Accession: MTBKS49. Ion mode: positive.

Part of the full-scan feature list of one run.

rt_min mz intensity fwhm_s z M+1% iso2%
4.91 864.948 1.3e2 4 - - -
4.91 1133.071 1.2e2 3 - - -
4.91 862.950 1.2e2 3 1 75 -
4.91 705.121 1.0e2 8 1 28 -
4.91 208.391 1.0e2 2 - - -
4.91 1081.133 9.7e1 3 - - -
4.91 792.990 9.2e1 5 - - -
4.91 931.167 9.0e1 3 - - -
4.91 1135.070 8.4e1 3 - - -
4.91 866.953 7.2e1 4 - - -
4.91 468.955 7.1e1 3 - - -
4.91 305.021 7.1e1 5 - - -
4.91 1130.058 6.6e1 3 - - -
4.91 434.078 6.0e1 4 - - -
4.91 933.157 6.0e1 5 - - -
4.91 439.021 5.9e1 6 - - -
4.91 466.956 5.6e1 4 - - -
4.91 654.955 5.4e1 7 - - -
4.91 462.955 5.0e1 3 - - -
4.91 524.015 4.9e1 3 - - -
4.91 1070.160 4.9e1 3 - - -
4.91 347.085 4.8e1 3 - - -
4.91 1128.066 4.8e1 2 - - -
4.91 425.146 4.7e1 6 - - -
4.91 855.317 3.9e1 5 - - -
4.91 1137.055 3.6e1 6 - - -
4.91 464.957 3.5e1 3 - - -
4.91 857.939 3.0e1 3 - - -
4.92 364.064 1.3e2 5 - - -
4.92 431.017 1.3e2 5 1 28 -
4.92 226.074 1.0e2 5 - - -
4.92 207.978 9.3e1 3 - - -
4.92 437.001 8.7e1 5 - - -
4.92 372.122 7.3e1 4 - - -
4.92 790.995 6.8e1 3 - - -
4.92 1134.059 6.7e1 3 - - -
4.92 1132.077 6.6e1 4 - - -
4.92 751.067 6.5e1 5 - - -
4.92 770.054 5.7e1 3 - - -
4.92 356.061 5.6e1 4 - - -
4.92 750.078 4.5e1 7 - - -
4.92 486.967 4.3e1 6 - - -
4.92 1202.020 3.0e1 3 - - -
4.93 722.054 7.6e1 4 - - -
4.93 858.949 6.9e1 3 - - -
4.93 483.967 3.1e1 7 - - -
4.94 746.100 7.2e1 3 - - -
4.94 191.079 3.7e1 3 - - -
4.95 574.022 1.3e2 3 - - -
4.95 577.025 3.2e1 2 - - -
4.96 140.991 6.6e1 5 - - -
4.96 139.981 4.0e1 4 - - -
4.96 209.151 3.4e1 4 - - -
4.98 142.991 3.7e1 4 - - -
5.00 539.219 5.9e1 5 - - -
5.01 140.989 8.5e1 2 - - -
5.01 114.959 4.1e1 4 - - -
5.02 565.054 3.9e1 4 - - -
5.03 355.108 1.2e2 4 - - -
5.03 563.055 7.2e1 4 - - -
5.03 154.966 6.8e1 5 - - -
5.04 128.950 5.0e1 28 - - -
5.05 133.973 4.5e1 34 - - -
5.06 537.098 6.2e1 3 - - -
5.07 615.108 1.0e2 5 - - -
5.07 335.052 8.0e1 3 - - -
5.07 559.189 6.3e1 4 - - -
5.07 317.042 4.7e1 3 - - -
5.07 410.978 4.2e1 4 - - -
5.07 539.222 4.2e1 3 - - -
5.07 617.106 4.2e1 4 - - -
5.09 317.139 4.2e1 3 - - -
5.10 350.107 8.7e1 3 - - -
5.10 178.988 4.5e1 6 - - -
5.10 160.040 3.7e1 4 - - -
5.11 140.993 7.2e1 6 - - -
5.11 149.022 4.1e1 28 - - -
5.11 114.961 4.0e1 5 - - -
5.12 393.063 5.9e1 5 - - -
5.12 130.964 4.1e1 18 - - -
5.13 125.963 5.9e1 22 - - -
5.17 100.956 3.1e1 10 - - -
5.18 177.052 4.0e1 4 - - -
5.18 231.967 3.6e1 5 - - -
5.18 250.981 5.5e1 2 - - -
5.18 292.005 5.3e1 3 - - -
5.18 539.218 4.5e1 5 - - -
5.22 617.249 5.1e1 3 1 46 -
5.23 747.303 7.3e1 3 - - -
5.24 222.092 8.3e1 3 - - -
5.24 522.011 8.0e1 3 - - -
5.24 440.057 5.1e1 2 - - -
5.24 384.142 3.8e1 2 - - -
5.24 188.105 3.7e1 3 - - -
5.25 481.180 9.9e1 3 1 29 -
5.25 559.138 3.2e1 5 - - -
5.25 400.131 3.0e1 6 - - -
5.26 487.113 1.3e2 4 1 52 15
5.26 339.062 8.5e1 4 - - -
5.26 335.053 8.3e1 5 1 26 -
5.26 593.066 4.3e1 3 - - -
5.26 317.044 4.2e1 7 - - -
5.26 639.079 3.2e1 5 - - -
5.27 783.294 1.3e2 4 1 45 -
5.27 799.290 1.1e2 3 - - -
5.27 191.138 7.9e1 3 - - -
5.27 539.090 6.0e1 6 - - -
5.28 186.977 6.0e1 5 - - -
5.29 427.047 4.7e1 3 - - -
5.30 178.986 4.8e1 27 - - -
5.30 463.168 4.8e1 6 - - -
5.31 182.959 5.7e1 31 - - -
5.32 142.988 4.4e1 31 - - -
5.33 125.963 6.3e1 9 - - -
5.34 114.957 4.2e1 13 - - -
5.34 119.957 3.0e1 30 - - -
5.34 178.989 5.0e1 6 - - -
5.34 281.045 3.6e1 8 - - -
5.35 140.991 8.4e1 17 - - -
5.37 592.169 6.8e1 4 - - -
5.38 159.063 5.2e1 4 - - -
5.39 114.954 3.2e1 3 - - -
5.41 149.929 6.9e1 75 - - -
5.43 100.956 3.2e1 7 - - -
5.44 871.315 6.4e1 7 1 54 -
5.44 140.994 6.2e1 3 - - -
5.44 130.965 3.6e1 18 - - -
5.44 335.054 3.2e1 6 - - -
5.45 207.134 7.2e1 4 - - -
5.46 147.931 8.3e1 41 - - -
5.47 140.990 8.2e1 4 - - -
5.48 487.111 3.1e1 4 - - -
5.49 207.059 3.5e1 5 - - -
5.51 126.965 3.1e1 32 - - -
5.54 457.195 6.2e1 4 1 28 -
5.54 125.963 6.2e1 22 - - -
5.54 149.019 3.3e1 7 - - -
5.55 178.988 5.1e1 3 - - -
5.56 140.993 7.7e1 17 - - -
5.56 128.948 3.7e1 6 - - -
5.57 149.022 3.6e1 8 - - -
5.58 297.079 3.4e1 8 - - -
5.62 601.253 6.6e1 5 - - -
5.62 602.255 4.5e1 4 - - -
5.62 114.956 4.4e1 31 - - -
5.63 229.139 6.0e1 3 - - -
5.64 202.122 4.9e1 3 - - -
5.65 207.153 8.0e1 3 - - -
5.66 551.118 8.9e1 5 - - -
5.67 553.117 4.1e1 5 - - -
5.67 649.274 5.4e1 3 - - -
5.67 373.035 4.4e1 4 - - -
5.67 621.286 4.1e1 4 - - -
5.68 139.983 6.2e1 4 - - -
5.68 526.200 3.4e1 4 1 50 -
5.69 182.959 6.6e1 31 - - -
5.69 615.120 4.8e1 4 - - -
5.70 369.106 3.9e1 5 - - -
5.70 130.965 3.7e1 22 - - -
5.70 297.079 3.3e1 4 - - -
5.71 141.956 9.1e1 49 - - -
5.71 457.199 5.8e1 4 - - -
5.72 142.984 4.2e1 9 - - -
5.73 809.312 7.8e1 4 1 58 -
5.73 541.182 3.8e1 5 - - -
5.74 139.985 7.1e1 141 - - -
5.75 100.957 3.1e1 20 - - -
5.77 479.063 4.4e1 3 - - -
5.78 297.073 3.3e1 5 - - -
5.78 439.187 7.1e1 3 - - -
5.78 191.139 6.0e1 3 - - -
5.78 513.117 5.2e1 3 - - -
5.79 171.146 6.1e1 5 - - -
5.79 335.048 3.8e1 5 - - -
5.80 297.077 3.7e1 10 - - -
5.81 551.124 4.8e1 4 - - -
5.81 177.048 4.7e1 5 - - -
5.82 192.046 4.2e1 3 - - -
5.83 241.196 5.8e1 6 - - -
5.84 128.949 4.5e1 17 - - -
5.89 154.964 7.5e1 175 - - -
5.89 177.051 5.4e1 63 - - -
5.89 111.518 3.4e1 8 - - -
5.89 513.044 8.0e1 3 - - -
5.89 178.987 5.7e1 41 - - -
5.89 663.246 3.3e1 5 - - -
5.90 158.959 1.1e2 114 - - -
5.90 317.045 4.4e1 6 - - -
5.90 408.984 3.5e1 6 - - -
5.91 1237.026 3.9e1 5 1 45 -
5.92 1237.005 3.9e1 4 2 83 -
5.93 573.257 4.8e1 4 - - -
5.93 667.255 4.7e1 4 - - -
5.95 140.987 8.8e1 3 - - -
5.95 178.986 5.4e1 10 1 20 -
5.97 459.118 1.2e2 3 - - -
5.97 586.076 8.6e1 4 - - -
5.97 231.968 5.1e1 6 - - -
5.97 456.069 4.9e1 4 - - -
5.97 458.113 4.3e1 5 - - -
